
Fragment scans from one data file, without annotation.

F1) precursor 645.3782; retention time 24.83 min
picco 109.092: 72, picco 122.096: 86,
picco 124.112: 332, picco 126.054: 62,
picco 134.095: 58, picco 136.112: 127,
picco 158.095: 90, picco 184.110: 56,
picco 185.071: 172, picco 196.111: 84,
picco 208.111: 63, picco 210.125: 52,
picco 211.089: 59, picco 222.126: 96,
picco 234.125: 66, picco 236.140: 81,
picco 251.138: 115, picco 277.167: 83,
picco 279.184: 437, picco 333.194: 122,
picco 363.204: 81, picco 365.219: 999
